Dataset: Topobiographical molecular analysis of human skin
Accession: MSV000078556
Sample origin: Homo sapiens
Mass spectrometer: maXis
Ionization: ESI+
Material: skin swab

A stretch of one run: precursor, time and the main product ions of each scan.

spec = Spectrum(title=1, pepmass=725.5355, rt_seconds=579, mz=np.array([117.091, 173.154, 231.193, 714.035, 715.052, 716.503, 722.552, 723.051, 723.555, 725.532]), relInt=np.array([7.8, 12.3, 8.8, 12.1, 7.6, 7.8, 84.3, 100.0, 51.9, 69.7]))

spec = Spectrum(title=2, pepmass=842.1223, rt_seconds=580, mz=np.array([115.111, 231.194, 233.171, 291.213, 838.639, 839.136, 839.638, 839.729, 840.137, 842.120]), relInt=np.array([17.7, 28.9, 13.3, 19.7, 64.6, 100.0, 74.7, 15.7, 24.5, 22.9]))

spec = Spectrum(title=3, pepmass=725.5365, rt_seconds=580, mz=np.array([115.111, 173.154, 175.134, 231.195, 298.741, 714.039, 722.552, 723.054, 723.552, 725.531]), relInt=np.array([12.7, 13.1, 8.5, 7.0, 7.4, 11.0, 100.0, 95.5, 50.5, 80.3]))

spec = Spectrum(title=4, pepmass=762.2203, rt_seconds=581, mz=np.array([173.154, 231.196, 758.565, 758.913, 759.240, 759.581, 759.917, 760.222, 760.558, 762.219]), relInt=np.array([48.5, 22.6, 37.0, 59.6, 41.3, 38.3, 20.4, 71.0, 100.0, 24.7]))

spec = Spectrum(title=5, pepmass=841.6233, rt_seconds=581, mz=np.array([115.112, 117.091, 173.156, 231.197, 233.172, 488.341, 838.637, 839.140, 839.638, 841.620]), relInt=np.array([12.8, 11.9, 15.1, 7.5, 7.5, 7.5, 87.6, 100.0, 68.6, 88.9]))

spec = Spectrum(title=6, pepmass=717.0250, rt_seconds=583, mz=np.array([115.113, 173.153, 231.191, 233.175, 269.716, 289.237, 330.245, 714.037, 714.536, 715.033]), relInt=np.array([18.4, 89.5, 69.1, 22.4, 26.3, 31.6, 29.6, 59.2, 100.0, 40.8]))

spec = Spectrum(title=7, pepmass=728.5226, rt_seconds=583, mz=np.array([173.153, 243.177, 716.514, 725.031, 725.532, 726.033, 726.531, 726.885, 727.022, 728.513]), relInt=np.array([10.7, 3.3, 3.8, 64.1, 100.0, 57.6, 25.7, 3.2, 6.3, 26.7]))

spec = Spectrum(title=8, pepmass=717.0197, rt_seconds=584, mz=np.array([115.113, 117.089, 173.152, 231.195, 233.176, 243.178, 289.243, 714.039, 714.542, 717.014]), relInt=np.array([46.9, 57.5, 100.0, 77.9, 42.5, 37.2, 39.8, 68.2, 75.2, 57.5]))

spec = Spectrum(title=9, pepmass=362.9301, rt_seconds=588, mz=np.array([105.030, 129.989, 158.964, 163.076, 164.080, 179.087, 191.014, 219.047, 226.951, 243.093]), relInt=np.array([38.7, 19.8, 20.8, 100.0, 27.4, 21.7, 19.8, 19.8, 26.4, 28.3]))

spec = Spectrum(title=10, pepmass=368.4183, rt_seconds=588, mz=np.array([141.119, 148.116, 243.938, 284.820, 299.946, 324.321, 365.128, 366.140]), relInt=np.array([17.9, 17.1, 25.2, 13.8, 17.1, 13.8, 13.8, 100.0]))

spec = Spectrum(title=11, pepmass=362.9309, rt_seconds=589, mz=np.array([105.035, 129.985, 135.045, 158.964, 163.075, 164.078, 195.133, 226.950, 235.048, 318.895]), relInt=np.array([48.8, 26.7, 26.7, 25.6, 100.0, 23.3, 25.6, 86.0, 23.3, 27.9]))

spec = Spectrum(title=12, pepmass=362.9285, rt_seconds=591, mz=np.array([105.035, 123.941, 129.985, 158.965, 163.075, 164.077, 226.950, 227.955, 317.813, 318.863]), relInt=np.array([32.9, 14.1, 24.2, 44.3, 100.0, 22.8, 55.0, 12.8, 13.4, 13.4]))

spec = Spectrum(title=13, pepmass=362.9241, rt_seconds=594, mz=np.array([105.034, 106.039, 158.969, 163.076, 164.081]), relInt=np.array([84.0, 44.0, 78.0, 100.0, 80.0]))

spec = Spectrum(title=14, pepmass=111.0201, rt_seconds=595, mz=np.array([87.008, 91.008, 97.955, 98.016, 98.961, 100.014, 101.010, 106.023, 109.000, 109.016]), relInt=np.array([16.1, 45.4, 14.6, 36.2, 46.1, 100.0, 36.9, 16.9, 19.2, 21.5]))

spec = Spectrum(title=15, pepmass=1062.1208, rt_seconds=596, mz=np.array([98.067, 112.086, 113.085, 141.114, 142.118, 299.064, 364.112, 741.495, 903.446, 952.536]), relInt=np.array([7.1, 10.1, 5.8, 100.0, 16.4, 5.8, 6.3, 6.0, 7.7, 6.0]))
